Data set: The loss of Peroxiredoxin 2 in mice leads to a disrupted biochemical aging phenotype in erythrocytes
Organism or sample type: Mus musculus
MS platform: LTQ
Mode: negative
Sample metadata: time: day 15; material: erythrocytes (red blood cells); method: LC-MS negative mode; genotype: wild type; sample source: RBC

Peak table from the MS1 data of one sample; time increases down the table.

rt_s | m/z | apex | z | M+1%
76 | 326.1 | 2.3e3 | 1 | 27
77 | 144.3 | 3.2e3 | - | -
77 | 160.3 | 1.9e3 | - | -
77 | 282.5 | 1.7e3 | - | -
77 | 271.2 | 1.3e3 | - | -
77 | 565.9 | 1.2e3 | - | -
77 | 267.1 | 1.1e3 | - | -
77 | 239.0 | 1.5e3 | - | -
77 | 260.4 | 1.2e3 | - | -
77 | 442.3 | 1.0e3 | 1 | 32
78 | 181.1 | 3.0e3 | - | -
78 | 360.1 | 1.0e3 | - | -
78 | 696.2 | 1.6e3 | 1 | 53
78 | 396.7 | 1.1e3 | - | -
79 | 694.0 | 1.3e3 | - | -
79 | 759.9 | 1.0e3 | - | -
80 | 274.2 | 5.9e3 | 1 | 14
80 | 540.2 | 3.7e3 | 1 | 16
80 | 699.9 | 2.7e3 | 1 | 15
80 | 679.6 | 2.7e3 | - | -
80 | 994.6 | 1.9e3 | - | -
80 | 699.0 | 1.8e3 | - | -
80 | 692.2 | 1.6e3 | - | -
80 | 323.9 | 1.0e3 | - | -
80 | 695.2 | 1.0e3 | - | -
80 | 683.6 | 1.3e3 | - | -
80 | 531.1 | 9.6e2 | - | -
80 | 236.3 | 9.4e2 | - | -
80 | 350.2 | 2.2e3 | - | -
80 | 682.1 | 1.6e3 | - | -
82 | 224.1 | 3.0e3 | - | -
82 | 664.2 | 1.8e3 | - | -
83 | 222.9 | 8.8e3 | - | -
83 | 466.0 | 4.6e3 | 1 | 22
83 | 328.1 | 3.9e3 | 1 | 32
83 | 402.3 | 2.7e3 | 1 | 34
83 | 128.3 | 1.5e3 | - | -
83 | 279.2 | 1.0e3 | 1 | 32
84 | 217.0 | 1.7e3 | - | -
84 | 233.0 | 1.6e3 | - | -
84 | 437.0 | 1.4e3 | - | -
84 | 206.1 | 1.0e3 | - | -
84 | 388.5 | 9.8e2 | - | -
84 | 404.7 | 9.4e2 | - | -
84 | 331.6 | 9.4e2 | - | -
84 | 266.8 | 5.4e3 | 1 | 25
84 | 375.1 | 2.0e3 | - | -
84 | 351.2 | 1.1e3 | - | -
84 | 559.1 | 9.3e2 | - | -
84 | 389.8 | 9.3e2 | - | -
85 | 194.2 | 9.1e3 | - | -
85 | 130.2 | 6.1e3 | - | -
85 | 178.2 | 2.9e3 | - | -
85 | 670.1 | 2.7e3 | 1 | 31
85 | 289.1 | 1.6e3 | - | -
85 | 221.2 | 1.4e3 | - | -
85 | 388.9 | 1.0e3 | - | -
85 | 247.0 | 1.0e3 | - | -
85 | 407.0 | 6.1e3 | 1 | 33
86 | 270.1 | 2.1e3 | - | -
86 | 202.2 | 1.2e3 | - | -
87 | 334.2 | 1.7e3 | - | -
87 | 377.1 | 1.2e4 | 1 | 24
87 | 188.1 | 2.2e3 | - | -
88 | 224.1 | 7.8e3 | 1 | 26
90 | 160.3 | 1.6e3 | - | -
91 | 328.6 | 1.0e3 | - | -
91 | 277.2 | 1.5e3 | - | -
91 | 257.2 | 1.4e3 | - | -
91 | 302.1 | 2.7e3 | 1 | 34
91 | 316.7 | 1.4e3 | - | -
92 | 267.1 | 2.5e3 | - | -
92 | 236.5 | 1.0e3 | - | -
92 | 363.1 | 5.2e3 | 1 | 36
92 | 242.1 | 1.9e3 | - | -
92 | 237.1 | 1.6e3 | - | -
92 | 378.2 | 1.5e3 | - | -
93 | 244.1 | 1.5e3 | - | -
93 | 355.1 | 1.8e3 | 1 | 21
94 | 222.2 | 3.2e3 | - | -
94 | 259.1 | 3.1e3 | 1 | 28
94 | 206.1 | 1.4e3 | - | -
97 | 309.1 | 1.8e3 | - | -
97 | 469.1 | 1.0e3 | 1 | 40
97 | 252.0 | 9.3e2 | - | -
97 | 328.5 | 9.7e2 | - | -
97 | 286.5 | 1.0e3 | - | -
98 | 246.7 | 1.6e3 | - | -
98 | 260.8 | 1.2e3 | - | -
98 | 420.1 | 3.0e3 | 1 | 31
98 | 196.0 | 2.1e3 | - | -
100 | 236.2 | 2.1e3 | - | -
100 | 216.2 | 9.7e2 | - | -
100 | 190.2 | 2.3e3 | - | -
100 | 328.9 | 1.0e3 | - | -
101 | 398.2 | 4.9e3 | 1 | 22
101 | 228.2 | 3.1e3 | - | -
101 | 662.1 | 1.6e3 | 1 | 55
101 | 380.9 | 1.2e3 | - | -
101 | 218.0 | 1.2e3 | - | -
101 | 344.5 | 1.3e3 | - | -
102 | 244.8 | 2.6e3 | - | -
102 | 251.1 | 1.9e3 | - | -
102 | 497.9 | 1.3e3 | - | -
103 | 443.0 | 3.6e3 | 1 | 31
103 | 160.2 | 1.9e3 | - | -
103 | 266.5 | 1.0e3 | - | -
104 | 246.1 | 1.5e3 | - | -
104 | 513.1 | 1.5e3 | 1 | 37
105 | 662.0 | 1.4e3 | - | -
105 | 663.2 | 9.5e2 | 1 | 46
105 | 421.0 | 1.3e3 | - | -
105 | 156.2 | 1.3e3 | - | -
105 | 260.6 | 1.1e3 | - | -
107 | 350.8 | 1.1e3 | - | -
108 | 390.1 | 1.3e3 | - | -
108 | 457.0 | 1.5e3 | - | -
108 | 282.4 | 1.1e3 | - | -
109 | 513.3 | 1.0e3 | - | -
109 | 258.6 | 1.0e3 | - | -
110 | 246.9 | 2.0e3 | - | -
110 | 267.0 | 1.2e3 | - | -
111 | 341.2 | 2.5e3 | 1 | 34
111 | 192.3 | 1.2e3 | - | -
111 | 258.8 | 1.2e3 | - | -
111 | 327.3 | 1.0e3 | - | -
111 | 430.2 | 9.4e2 | - | -
111 | 193.1 | 4.8e3 | - | -
112 | 222.6 | 1.3e3 | - | -
113 | 273.1 | 1.1e3 | - | -
113 | 324.1 | 9.7e2 | - | -
113 | 239.1 | 2.1e3 | - | -
113 | 198.1 | 1.3e3 | - | -
113 | 578.1 | 1.3e3 | 1 | 43
113 | 444.4 | 1.1e3 | - | -
114 | 344.9 | 1.3e4 | 1 | 18
114 | 233.1 | 6.4e3 | - | -
114 | 367.3 | 4.9e3 | 1 | 27
114 | 208.1 | 2.5e3 | - | -
114 | 232.1 | 2.3e3 | - | -
114 | 216.8 | 2.2e3 | - | -
114 | 268.1 | 2.0e3 | - | -
114 | 205.0 | 1.9e3 | - | -
114 | 562.2 | 1.7e3 | 1 | 43
114 | 272.1 | 1.4e3 | - | -
114 | 715.2 | 1.3e3 | - | -
114 | 359.3 | 1.2e3 | - | -
114 | 256.2 | 4.5e3 | 1 | 27
114 | 170.3 | 4.2e3 | - | -
114 | 210.1 | 1.6e3 | - | -
114 | 160.3 | 1.5e3 | - | -
114 | 277.1 | 1.4e3 | - | -
114 | 339.8 | 1.1e3 | - | -
115 | 442.6 | 9.3e2 | - | -
115 | 518.9 | 1.7e3 | 1 | 35
115 | 202.1 | 1.1e3 | - | -
116 | 345.2 | 3.0e3 | 1 | 19
116 | 295.2 | 2.2e3 | - | -
116 | 377.2 | 1.8e3 | - | -
116 | 265.1 | 1.3e3 | - | -
117 | 223.1 | 3.6e3 | - | -
117 | 443.1 | 3.2e3 | 1 | 27
117 | 221.1 | 1.6e3 | - | -
117 | 236.3 | 9.8e2 | - | -
118 | 758.1 | 9.5e2 | 1 | 44
118 | 316.6 | 1.7e3 | - | -
119 | 373.3 | 1.1e3 | - | -
119 | 178.1 | 2.3e3 | - | -
120 | 244.3 | 1.2e3 | - | -
120 | 193.1 | 2.1e3 | - | -
120 | 250.9 | 1.7e3 | - | -
120 | 297.2 | 1.5e3 | - | -
120 | 278.3 | 9.7e2 | - | -
120 | 350.4 | 9.6e2 | - | -
121 | 267.1 | 1.2e3 | - | -
121 | 286.8 | 1.0e3 | - | -
122 | 132.2 | 3.3e3 | - | -
123 | 246.0 | 1.5e3 | - | -
123 | 481.0 | 1.0e3 | 1 | 42
123 | 156.4 | 1.7e3 | - | -
124 | 250.5 | 1.5e3 | - | -
125 | 443.1 | 1.1e4 | 1 | 18
125 | 427.1 | 1.8e3 | - | -
125 | 465.1 | 1.5e3 | - | -
125 | 138.1 | 4.8e3 | - | -
126 | 246.8 | 1.2e3 | - | -
126 | 244.9 | 2.1e3 | - | -
126 | 250.8 | 1.4e3 | - | -
126 | 270.2 | 9.4e2 | - | -
126 | 378.7 | 9.8e2 | - | -
127 | 277.2 | 1.4e3 | - | -
127 | 758.1 | 1.3e3 | 1 | 36
127 | 221.9 | 4.0e3 | - | -
127 | 267.1 | 1.4e3 | - | -
129 | 478.0 | 1.8e3 | - | -
129 | 308.0 | 1.6e3 | - | -
129 | 835.4 | 1.6e3 | - | -
129 | 292.9 | 1.5e3 | - | -
129 | 252.4 | 1.2e3 | - | -
129 | 455.2 | 1.2e3 | - | -
